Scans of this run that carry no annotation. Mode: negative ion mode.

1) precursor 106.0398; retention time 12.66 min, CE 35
106.040:100 65.013:16 64.018:10 79.029:1 59.995:1

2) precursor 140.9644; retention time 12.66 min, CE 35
74.993:100 63.961:5 140.965:2 75.993:2 103.853:1

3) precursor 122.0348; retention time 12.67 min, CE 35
122.035:100 79.029:49 82.016:32 95.024:17 87.112:15 90.878:13

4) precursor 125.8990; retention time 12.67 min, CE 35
125.899:100 53.001:3 75.658:3 86.286:3 117.953:3 52.812:3 60.812:3 72.681:3 62.513:2 66.458:2 85.545:2 68.388:2 57.725:2

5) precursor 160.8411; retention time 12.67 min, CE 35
80.916:100 76.990:20 134.035:19 143.034:15 65.013:14 132.983:11 103.919:11 99.044:9 120.056:8 119.060:8 65.997:6 94.963:6 121.027:5 54.894:5 120.019:5 150.896:5 133.890:5 72.951:4

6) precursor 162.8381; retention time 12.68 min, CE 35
121.051:100 82.040:36 136.051:29 121.040:19 120.056:13 65.013:13 81.045:7 65.997:6 95.060:6 146.035:6 120.043:5 97.040:5 93.044:5 106.040:5 66.009:4 150.826:4 63.985:4 135.045:4 134.981:4 74.993:4 67.051:3 118.992:3 64.011:3 112.994:3

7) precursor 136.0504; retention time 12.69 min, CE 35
136.051:100 118.040:31 109.040:28 96.032:26 106.040:22 67.029:21 76.990:17 81.044:15 79.885:11

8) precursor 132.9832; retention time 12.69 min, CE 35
132.983:100 74.993:9 93.000:2 91.029:2 65.013:1 106.040:1 82.040:1 92.032:1 115.021:1

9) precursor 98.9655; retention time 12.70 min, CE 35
82.953:100 75.700:67 63.825:56 64.180:49 66.518:49 66.779:48 80.622:47 59.408:45 53.406:43 82.422:42 50.750:41 60.360:41 52.780:41 50.290:40 93.705:40

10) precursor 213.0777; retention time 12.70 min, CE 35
213.078:100 64.969:21 149.116:12 63.961:10 147.100:8 142.004:5 141.001:4 93.053:3 92.049:3 136.043:3 157.015:2 137.046:2 156.012:2 148.112:1 65.968:1 146.097:1 66.965:1

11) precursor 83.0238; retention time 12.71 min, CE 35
83.024:100 65.013:1 68.000:1 56.000:1

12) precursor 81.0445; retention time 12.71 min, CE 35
81.045:100 78.958:19 65.013:18 64.018:6 62.963:1

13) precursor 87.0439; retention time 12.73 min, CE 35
87.044:100 58.043:6 59.022:5

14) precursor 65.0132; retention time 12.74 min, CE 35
65.013:100 64.005:3 64.969:1

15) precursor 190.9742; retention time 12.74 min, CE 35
190.974:100 164.939:5 132.983:2 90.970:2 150.958:2 74.993:1

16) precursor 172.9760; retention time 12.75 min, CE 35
132.983:100 172.976:92 74.993:52 154.947:18 90.970:13 132.056:12 146.035:8 65.013:5 119.024:5 91.029:5 154.959:4 111.008:3 133.984:3 106.040:2 105.045:2 67.029:2 146.071:2 131.035:2 81.045:2 118.040:1 130.040:1 149.962:1 103.874:1 130.004:1 111.080:1 129.055:1 62.939:1 151.075:1

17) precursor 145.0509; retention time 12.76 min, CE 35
118.040:100 145.051:50 77.013:12 65.013:7 64.018:5 101.060:4

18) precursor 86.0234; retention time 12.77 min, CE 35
86.024:100 72.416:11 57.827:10 78.988:10 72.373:9 61.056:9 69.326:9 74.605:8 80.318:8 63.832:8 71.419:8 73.410:8 69.377:8

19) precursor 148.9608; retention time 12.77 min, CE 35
148.961:100 74.993:58 106.040:2 75.993:1 90.932:1 90.970:1

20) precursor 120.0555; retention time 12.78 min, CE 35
120.056:100 79.029:5 61.987:4 65.013:2 68.010:2 64.990:1 62.974:1

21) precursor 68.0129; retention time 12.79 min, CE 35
68.013:100 50.002:41 65.997:3

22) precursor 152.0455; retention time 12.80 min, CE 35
74.992:100 81.044:74 134.960:71 110.035:70 111.019:68 110.071:61 82.040:54 122.036:50 152.045:48 67.029:46 109.040:44 110.024:42 95.905:36 125.938:33

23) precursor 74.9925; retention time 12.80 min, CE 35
74.993:100

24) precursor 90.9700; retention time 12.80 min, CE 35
90.970:100 74.990:8 50.002:5 64.018:1 59.966:1 63.913:1 85.982:1 62.074:1

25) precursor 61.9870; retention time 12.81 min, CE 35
61.987:100 61.995:21

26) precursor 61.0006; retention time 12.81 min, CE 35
60.992:100

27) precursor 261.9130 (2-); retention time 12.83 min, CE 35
257.929:100 261.913:82 235.933:58 270.918:54 258.429:45 244.939:36 74.992:34 248.923:26 271.419:22 231.949:20 222.944:19 224.943:18 428.885:18 249.425:15 235.434:15 236.434:14 60.992:14 221.527:13 245.439:12 215.938:11 216.437:10 279.923:10 221.517:9 72.274:9 69.210:7 109.189:7 102.025:7 89.359:7

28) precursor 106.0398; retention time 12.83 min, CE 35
106.040:100 65.013:15 64.018:13 79.029:1 59.995:1 87.924:1

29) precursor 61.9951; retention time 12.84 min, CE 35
61.987:100 61.995:21

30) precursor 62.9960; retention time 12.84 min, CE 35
62.996:100 60.992:1

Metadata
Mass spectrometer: Q Exactive
Run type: blank
Method: HILIC negative mode DDA
Dataset: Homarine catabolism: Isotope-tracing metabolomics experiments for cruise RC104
